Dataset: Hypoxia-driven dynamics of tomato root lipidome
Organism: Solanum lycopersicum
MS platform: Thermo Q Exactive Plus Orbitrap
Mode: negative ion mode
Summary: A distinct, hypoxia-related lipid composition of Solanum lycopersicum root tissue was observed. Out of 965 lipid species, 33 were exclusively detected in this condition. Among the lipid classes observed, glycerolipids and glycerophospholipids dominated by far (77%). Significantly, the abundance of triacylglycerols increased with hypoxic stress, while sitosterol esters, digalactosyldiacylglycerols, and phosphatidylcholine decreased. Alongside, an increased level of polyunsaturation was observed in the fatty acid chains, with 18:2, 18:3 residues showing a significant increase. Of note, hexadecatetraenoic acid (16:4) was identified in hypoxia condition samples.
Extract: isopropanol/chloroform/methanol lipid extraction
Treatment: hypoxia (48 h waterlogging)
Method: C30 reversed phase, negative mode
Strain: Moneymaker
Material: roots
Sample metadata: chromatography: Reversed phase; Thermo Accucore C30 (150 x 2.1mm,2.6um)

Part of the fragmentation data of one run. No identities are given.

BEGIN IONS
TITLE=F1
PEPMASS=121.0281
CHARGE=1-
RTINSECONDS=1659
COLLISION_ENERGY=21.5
121.0280 100
71.0528 14
88.0424 3
93.0396 3
END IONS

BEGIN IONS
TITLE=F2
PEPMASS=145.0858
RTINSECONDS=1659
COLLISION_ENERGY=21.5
115.9193 100
100.9320 40
116.9194 12
101.0593 8
83.0486 7
145.0855 7
99.0799 4
101.9324 4
116.9270 3
END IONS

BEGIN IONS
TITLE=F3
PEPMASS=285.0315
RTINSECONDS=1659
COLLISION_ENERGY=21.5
252.8769 100
112.9842 31
158.8898 9
239.0567 3
133.0450 3
END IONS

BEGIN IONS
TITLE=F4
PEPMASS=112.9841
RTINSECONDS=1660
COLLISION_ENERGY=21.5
68.9942 100
112.9842 11
END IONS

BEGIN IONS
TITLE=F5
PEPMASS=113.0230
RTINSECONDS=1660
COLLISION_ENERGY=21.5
68.9942 100
END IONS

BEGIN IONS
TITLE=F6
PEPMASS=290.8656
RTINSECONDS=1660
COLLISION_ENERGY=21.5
258.8754 100
164.8874 8
112.9840 4
258.8471 3
END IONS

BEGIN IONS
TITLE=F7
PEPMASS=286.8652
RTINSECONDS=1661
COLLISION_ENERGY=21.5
254.8751 100
112.9842 16
160.8881 11
64.9473 4
END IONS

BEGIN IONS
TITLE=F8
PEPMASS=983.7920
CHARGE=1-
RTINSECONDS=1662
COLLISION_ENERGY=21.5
968.2774 100
94.0720 88
297.1637 87
115.1451 82
387.8746 80
END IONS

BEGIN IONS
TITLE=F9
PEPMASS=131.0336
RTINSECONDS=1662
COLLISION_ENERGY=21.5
87.0435 100
113.9247 94
131.0333 44
85.0643 44
99.9241 35
122.0437 26
END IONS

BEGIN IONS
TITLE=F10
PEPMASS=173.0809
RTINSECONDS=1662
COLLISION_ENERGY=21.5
173.0809 100
111.0801 45
129.8782 20
112.9841 11
61.9867 7
59.0125 6
147.1359 5
66.0181 4
END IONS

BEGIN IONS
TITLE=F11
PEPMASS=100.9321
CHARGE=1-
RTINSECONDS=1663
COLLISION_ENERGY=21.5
100.9321 100
100.9245 46
100.9443 34
99.9243 32
END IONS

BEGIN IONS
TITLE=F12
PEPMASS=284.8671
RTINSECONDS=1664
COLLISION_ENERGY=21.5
252.8769 100
112.9841 24
158.8890 8
237.1291 3
END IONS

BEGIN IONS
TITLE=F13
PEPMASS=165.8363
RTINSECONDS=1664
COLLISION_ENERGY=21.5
165.8364 100
105.1114 4
71.0753 4
END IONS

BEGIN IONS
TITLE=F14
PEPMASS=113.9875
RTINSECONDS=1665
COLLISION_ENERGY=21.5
68.9942 100
69.9975 80
113.9876 13
57.0329 5
59.0487 4
END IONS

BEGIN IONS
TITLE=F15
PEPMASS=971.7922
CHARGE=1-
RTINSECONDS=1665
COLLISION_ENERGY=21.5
541.9402 100
864.6819 83
367.3592 82
331.1000 69
END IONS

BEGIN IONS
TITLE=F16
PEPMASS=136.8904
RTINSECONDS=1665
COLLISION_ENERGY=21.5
136.8903 100
93.0332 14
103.9645 4
END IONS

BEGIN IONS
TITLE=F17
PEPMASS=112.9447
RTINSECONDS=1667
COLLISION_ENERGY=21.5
68.9942 100
END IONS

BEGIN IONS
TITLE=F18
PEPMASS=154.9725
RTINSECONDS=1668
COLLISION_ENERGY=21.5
112.9842 100
60.9856 26
68.9942 14
58.9897 11
111.0800 5
END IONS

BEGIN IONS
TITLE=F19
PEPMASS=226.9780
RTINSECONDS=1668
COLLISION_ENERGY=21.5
112.9842 100
68.9942 8
END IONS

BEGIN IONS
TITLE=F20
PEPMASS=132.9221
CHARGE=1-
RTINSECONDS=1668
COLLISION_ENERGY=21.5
115.9193 100
132.9220 19
100.9322 6
END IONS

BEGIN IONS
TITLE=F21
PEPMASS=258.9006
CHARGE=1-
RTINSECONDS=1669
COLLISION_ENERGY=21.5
200.8581 100
164.8881 20
71.9565 3
END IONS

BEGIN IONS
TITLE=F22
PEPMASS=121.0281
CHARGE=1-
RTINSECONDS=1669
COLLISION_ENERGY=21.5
121.0281 100
70.4059 25
61.4987 3
63.3117 3
107.8552 3
END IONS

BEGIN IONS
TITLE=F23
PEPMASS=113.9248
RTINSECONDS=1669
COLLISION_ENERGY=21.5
68.9942 100
69.9976 90
113.9248 29
97.9300 5
57.0330 5
59.0486 4
END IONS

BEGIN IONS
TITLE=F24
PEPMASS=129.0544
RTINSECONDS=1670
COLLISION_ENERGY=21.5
85.0279 100
61.9868 57
129.0544 46
END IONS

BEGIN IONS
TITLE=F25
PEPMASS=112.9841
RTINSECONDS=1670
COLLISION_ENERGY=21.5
68.9942 100
112.9842 10
END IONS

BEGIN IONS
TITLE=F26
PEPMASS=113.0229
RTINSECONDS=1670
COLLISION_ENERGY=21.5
68.9942 100
END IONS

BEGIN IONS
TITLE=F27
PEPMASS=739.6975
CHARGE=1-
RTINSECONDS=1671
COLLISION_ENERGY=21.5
739.6973 100
695.7094 4
547.3936 1
310.2002 1
628.5825 1
245.1532 1
233.9892 1
309.0825 1
407.8785 1
467.3455 1
112.9698 1
56.0316 1
END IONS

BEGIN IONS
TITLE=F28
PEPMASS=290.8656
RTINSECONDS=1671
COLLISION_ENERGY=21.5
258.8756 100
164.8878 11
290.8655 3
END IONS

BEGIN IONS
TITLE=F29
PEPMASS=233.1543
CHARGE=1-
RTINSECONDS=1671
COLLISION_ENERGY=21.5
233.1543 100
69.9123 17
138.9987 13
201.9406 5
200.9397 4
112.9842 4
188.9418 3
201.8793 2
157.9310 2
END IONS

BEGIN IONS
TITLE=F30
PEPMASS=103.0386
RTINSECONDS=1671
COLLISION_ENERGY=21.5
57.0330 100
103.0385 27
59.0486 22
61.9868 11
53.0363 8
END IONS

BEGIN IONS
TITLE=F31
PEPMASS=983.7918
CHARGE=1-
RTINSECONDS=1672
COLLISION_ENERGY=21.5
303.3541 100
429.8892 81
426.8179 75
377.7717 72
END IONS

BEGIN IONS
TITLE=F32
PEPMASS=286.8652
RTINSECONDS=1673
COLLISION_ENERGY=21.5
254.8752 100
112.9839 15
160.8884 11
286.8667 5
END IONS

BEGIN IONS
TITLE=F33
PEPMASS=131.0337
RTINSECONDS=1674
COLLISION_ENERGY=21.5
113.9247 100
87.0436 69
99.9243 39
131.0335 35
124.8958 19
96.9190 15
END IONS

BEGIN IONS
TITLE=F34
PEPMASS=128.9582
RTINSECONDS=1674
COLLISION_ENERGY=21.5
85.0280 100
105.0112 69
100.8959 68
61.9865 68
END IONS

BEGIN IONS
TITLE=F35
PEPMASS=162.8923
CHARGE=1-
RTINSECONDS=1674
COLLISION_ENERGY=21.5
162.8926 100
118.9913 5
END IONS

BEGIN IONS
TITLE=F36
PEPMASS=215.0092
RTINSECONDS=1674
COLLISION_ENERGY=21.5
182.8587 100
215.0092 49
120.9208 12
118.9228 5
END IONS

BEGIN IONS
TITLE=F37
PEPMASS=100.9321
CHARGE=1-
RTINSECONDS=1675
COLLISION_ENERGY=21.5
100.9321 100
54.0704 2
END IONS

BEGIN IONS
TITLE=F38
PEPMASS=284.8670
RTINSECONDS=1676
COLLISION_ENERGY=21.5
252.8771 100
112.9842 28
69.8906 28
158.8896 9
69.8865 6
284.8672 4
223.0270 3
END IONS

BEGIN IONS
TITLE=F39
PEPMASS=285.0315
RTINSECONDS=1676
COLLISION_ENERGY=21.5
252.8770 100
112.9842 28
158.8893 11
END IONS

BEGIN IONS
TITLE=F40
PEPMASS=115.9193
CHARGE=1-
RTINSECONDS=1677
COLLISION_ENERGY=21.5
115.9193 100
99.9243 12
END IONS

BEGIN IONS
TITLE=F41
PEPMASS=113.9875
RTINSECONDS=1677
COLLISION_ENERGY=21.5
68.9942 100
69.9976 89
113.9875 19
59.0486 6
97.9298 4
57.0331 3
END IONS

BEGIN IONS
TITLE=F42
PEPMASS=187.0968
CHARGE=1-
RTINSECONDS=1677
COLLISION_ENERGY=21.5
187.0968 100
125.0956 42
159.8928 30
158.8917 22
143.8980 18
142.8969 11
END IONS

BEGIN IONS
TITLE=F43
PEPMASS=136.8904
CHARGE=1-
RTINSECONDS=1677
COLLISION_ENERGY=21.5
136.8904 100
93.0330 15
93.0442 8
51.9366 3
51.9148 3
50.9276 2
END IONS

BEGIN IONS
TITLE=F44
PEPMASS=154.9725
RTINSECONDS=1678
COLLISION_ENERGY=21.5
112.9842 100
60.9856 27
68.9942 19
58.9900 10
70.9300 5
END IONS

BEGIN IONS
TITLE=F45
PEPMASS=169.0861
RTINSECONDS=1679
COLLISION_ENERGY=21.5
125.0958 100
169.0860 37
71.0486 12
83.0488 5
97.0640 5
107.9933 5
81.8925 4
END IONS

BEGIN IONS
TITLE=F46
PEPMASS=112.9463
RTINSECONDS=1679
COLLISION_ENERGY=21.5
68.9942 100
END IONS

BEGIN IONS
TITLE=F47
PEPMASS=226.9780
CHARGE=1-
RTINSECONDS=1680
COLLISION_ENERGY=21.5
112.9841 100
68.9942 8
END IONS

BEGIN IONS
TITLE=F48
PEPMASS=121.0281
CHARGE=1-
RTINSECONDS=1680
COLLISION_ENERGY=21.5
121.0281 100
70.0462 30
116.8611 3
78.0875 3
END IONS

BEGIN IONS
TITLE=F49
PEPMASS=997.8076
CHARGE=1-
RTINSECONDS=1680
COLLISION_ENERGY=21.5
70.9003 100
70.8958 65
839.1915 30
718.1725 29
108.8524 27
381.2454 26
506.3791 25
END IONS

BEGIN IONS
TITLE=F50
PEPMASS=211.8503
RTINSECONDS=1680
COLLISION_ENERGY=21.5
179.8583 100
180.8584 43
118.9227 29
211.8482 12
END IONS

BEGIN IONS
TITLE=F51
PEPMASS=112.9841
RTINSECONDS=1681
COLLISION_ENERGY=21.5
68.9942 100
112.9841 9
END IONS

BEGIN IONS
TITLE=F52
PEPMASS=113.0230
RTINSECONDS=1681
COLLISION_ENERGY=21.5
68.9942 100
END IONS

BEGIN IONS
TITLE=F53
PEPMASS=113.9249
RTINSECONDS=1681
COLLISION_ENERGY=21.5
68.9942 100
69.9976 98
113.9248 22
59.0488 4
97.9297 3
END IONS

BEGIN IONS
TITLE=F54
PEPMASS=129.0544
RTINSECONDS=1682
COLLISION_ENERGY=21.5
85.0281 100
61.9868 81
85.0645 47
71.8811 38
96.0268 36
END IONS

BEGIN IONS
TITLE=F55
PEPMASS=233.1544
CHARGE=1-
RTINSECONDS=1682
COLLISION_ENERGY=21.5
233.1543 100
138.9984 10
201.9402 5
188.9428 3
200.9393 3
112.9840 2
198.0621 2
157.8841 2
200.9011 2
54.0800 1
91.8905 1
END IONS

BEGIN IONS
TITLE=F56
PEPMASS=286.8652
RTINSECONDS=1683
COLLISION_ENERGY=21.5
254.8751 100
112.9839 20
160.8877 10
74.9513 4
197.8163 4
130.1310 4
END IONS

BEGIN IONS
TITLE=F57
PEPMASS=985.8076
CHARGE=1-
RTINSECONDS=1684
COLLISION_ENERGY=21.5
71.0856 100
740.2918 23
930.8818 21
124.9445 18
END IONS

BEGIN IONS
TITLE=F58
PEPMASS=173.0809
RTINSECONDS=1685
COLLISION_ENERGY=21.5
173.0810 100
111.0801 69
129.8779 21
112.9844 11
61.9869 8
59.0123 7
78.9533 6
52.9971 5
END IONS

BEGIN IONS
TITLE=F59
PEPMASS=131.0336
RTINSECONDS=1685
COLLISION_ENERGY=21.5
87.0436 100
113.9249 99
85.0644 75
99.9243 49
131.0330 36
END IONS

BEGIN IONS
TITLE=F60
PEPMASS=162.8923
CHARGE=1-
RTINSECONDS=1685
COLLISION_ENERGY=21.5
162.8925 100
70.9266 11
118.9913 7
101.9231 4
70.9308 4
119.0490 4
111.9028 3
END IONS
